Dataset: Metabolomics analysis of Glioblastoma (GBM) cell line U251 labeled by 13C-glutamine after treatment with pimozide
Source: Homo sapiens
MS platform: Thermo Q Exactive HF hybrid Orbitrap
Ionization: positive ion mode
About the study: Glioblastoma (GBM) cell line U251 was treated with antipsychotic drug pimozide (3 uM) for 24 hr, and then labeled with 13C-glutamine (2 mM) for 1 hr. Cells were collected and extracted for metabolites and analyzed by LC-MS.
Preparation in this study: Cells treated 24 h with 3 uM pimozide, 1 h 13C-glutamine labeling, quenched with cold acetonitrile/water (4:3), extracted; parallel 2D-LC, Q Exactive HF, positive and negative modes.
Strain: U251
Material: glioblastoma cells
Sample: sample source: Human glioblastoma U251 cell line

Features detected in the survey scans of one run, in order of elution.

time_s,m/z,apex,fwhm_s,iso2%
437,445.999,1.6e5,3,-
437,403.195,1.6e5,4,-
437,357.151,1.6e5,3,-
437,429.151,1.5e5,7,-
438,419.165,4.1e5,9,7
438,359.146,2.2e5,27,-
438,308.954,1.5e5,5,-
439,268.998,2.4e5,6,-
439,336.985,2.3e5,5,-
439,202.969,1.8e5,8,-
439,322.969,2.8e5,5,-
439,270.956,2.7e5,8,-
439,242.925,2.3e5,8,-
439,404.973,1.7e5,6,-
439,339.119,1.6e5,35,-
439,417.151,2.3e5,19,-
440,686.094,4.2e5,3,5
441,238.045,9.9e5,3,-
441,260.027,3.7e5,3,-
441,332.561,9.0e5,3,-
441,708.077,1.6e5,3,-
441,123.055,1.0e6,34,-
441,198.052,1.7e5,3,-
441,122.924,1.7e5,15,-
443,388.022,2.7e5,2,-
444,366.039,7.9e5,2,-
444,304.065,2.5e5,3,-
444,360.032,3.5e5,3,12
444,382.014,1.9e5,3,-
444,156.042,1.5e5,22,-
445,296.024,2.0e5,3,-
445,310.039,1.8e5,4,-
445,125.000,1.8e5,5,-
445,288.058,1.7e5,4,-
445,367.138,1.7e5,2,-
445,186.077,6.0e5,4,-
445,274.042,3.6e5,4,-
445,129.102,1.6e5,12,-
446,244.011,3.7e5,3,-
446,215.964,2.8e5,3,-
446,267.978,1.7e5,3,-
446,199.990,7.5e5,3,-
446,156.026,5.1e5,3,-
446,204.086,2.8e5,3,-
446,296.065,2.6e5,4,-
446,333.027,1.9e5,2,-
446,281.993,1.7e5,3,-
446,269.078,1.7e5,28,-
446,324.044,1.6e5,3,-
446,361.074,1.6e5,2,-
446,146.981,1.5e5,6,-
446,336.139,1.5e5,3,-
446,193.982,8.2e5,3,8
446,74.024,5.9e5,3,-
446,385.159,1.5e5,26,-
446,116.034,1.1e6,3,-
446,69.045,2.6e5,100,-
446,74.060,2.3e5,84,-
446,666.130,3.6e5,3,-
447,298.100,1.5e5,3,-
447,276.118,4.7e5,3,-
447,285.110,1.5e5,27,-
447,283.094,3.1e5,35,-
447,327.119,2.9e5,34,-
448,343.114,3.2e5,34,-
448,238.037,5.2e5,3,-
449,301.104,4.0e5,33,-
449,171.005,1.8e5,3,-
450,499.116,1.5e5,3,-
450,277.103,5.0e5,3,-
451,290.009,1.9e5,3,-
452,237.996,8.1e5,3,-
452,249.999,5.7e5,3,-
452,136.048,3.7e5,4,-
452,253.970,2.7e5,3,-
452,231.988,1.8e5,3,-
452,114.066,3.2e5,16,-
452,423.078,1.9e5,2,-
453,179.128,4.9e5,7,-
453,369.249,6.3e5,6,-
453,357.249,2.5e5,7,-
454,185.128,1.1e6,7,-
454,185.630,2.2e5,6,-
454,243.157,5.0e5,5,-
455,329.135,1.5e5,27,-
456,176.037,3.2e5,4,-
457,484.276,1.5e5,6,-
458,225.052,2.0e5,30,-
459,287.089,1.1e6,33,-
459,335.073,9.1e5,3,-
460,357.055,1.7e5,2,-
460,204.086,6.6e5,3,-
460,271.115,4.3e5,37,-
460,133.060,1.8e5,3,-
460,138.055,2.2e5,3,-
460,150.979,2.0e5,3,-
460,267.120,2.0e5,8,-
460,283.115,2.0e5,7,-
460,625.113,9.9e5,3,7
460,652.051,4.2e5,3,-
460,168.989,4.1e5,3,-
460,329.156,3.9e5,37,-
460,646.042,3.2e5,3,13
460,435.162,2.8e5,6,-
460,285.130,2.4e5,9,-
460,186.076,2.2e5,3,-
460,447.161,1.8e5,6,-
460,341.156,1.7e5,13,-
460,357.152,1.5e5,7,-
460,403.197,1.5e5,7,-
461,205.081,4.4e5,3,-
461,345.151,3.0e5,7,-
463,299.121,4.7e5,3,-
463,160.181,3.9e5,16,-
464,164.930,2.2e5,3,-
465,132.077,6.5e5,8,-
465,348.109,2.1e5,3,-
465,277.103,1.8e5,3,-
465,249.071,8.4e5,3,-
465,191.066,6.7e5,3,-
465,271.053,1.6e5,3,-
466,262.906,2.7e5,6,-
466,158.922,5.1e5,5,-
466,338.901,2.3e5,2,-
466,204.086,9.4e5,2,-
466,186.076,3.9e5,2,-
466,138.055,3.1e5,2,-
466,256.899,1.6e5,3,-
466,240.925,4.7e5,3,-
466,424.101,2.9e5,4,-
466,120.966,2.1e5,4,-
466,176.961,1.8e5,4,-
466,118.061,1.7e5,5,-
466,274.014,5.9e5,11,-
466,125.071,2.5e5,5,-
466,144.982,2.3e5,13,-
466,334.185,1.6e5,5,-
467,322.185,1.7e5,5,-
467,116.011,2.0e5,4,-
467,336.201,2.8e5,5,-
467,340.196,1.9e5,4,-
467,278.159,2.7e5,5,-
467,290.159,2.1e5,5,-
467,223.107,1.7e5,8,-
467,428.036,1.1e6,6,4
467,148.060,3.4e5,6,-
467,130.050,2.8e5,6,-
467,352.196,2.3e5,4,-
467,236.149,1.9e5,4,-
467,292.175,1.6e5,6,-
467,615.152,3.2e5,4,-
467,261.037,1.8e5,3,-
468,589.043,3.7e5,4,-
468,324.201,1.5e5,5,-
468,185.076,2.1e5,5,-
468,198.027,7.9e5,3,-
468,228.099,5.2e5,7,-
468,258.110,3.8e5,5,-
468,324.058,3.4e5,5,-
468,116.070,3.8e5,8,-
468,172.120,2.1e5,5,-
468,405.008,8.2e5,4,-
468,147.076,3.7e5,6,-
469,263.123,3.9e5,3,-
469,385.127,1.6e5,6,-
469,422.035,3.7e5,6,-
471,180.105,2.9e5,210,-
471,654.184,3.0e5,3,13
471,235.092,1.5e5,4,-
471,104.070,5.3e5,5,-
471,188.139,1.0e6,4,-
472,245.056,8.8e5,3,4
473,261.030,2.4e5,3,-
473,327.119,1.8e5,18,-
473,218.186,2.8e5,14,-
473,283.094,2.1e5,18,-
474,197.080,3.0e5,77,-
474,340.080,2.7e5,3,-
474,401.154,2.0e5,51,-
475,160.180,3.9e5,13,-
475,144.063,7.0e5,6,-
475,187.000,5.2e5,10,-
475,140.994,1.6e5,9,-
476,247.184,1.8e5,7,-
476,193.082,1.8e5,3,-
477,123.594,1.8e5,4,-
478,372.544,2.3e5,4,-
478,744.080,2.2e5,4,-
479,447.067,1.8e5,3,-
480,260.196,5.0e5,5,-
480,291.129,4.8e5,3,-
480,204.226,2.4e5,13,-
480,435.161,1.9e5,42,-
480,146.165,1.1e6,14,-
480,129.138,2.3e5,13,-
481,308.081,9.7e5,3,-
481,635.138,3.7e5,3,15
482,294.058,2.7e5,5,-
482,277.031,6.0e5,5,-
482,299.013,3.1e5,5,-
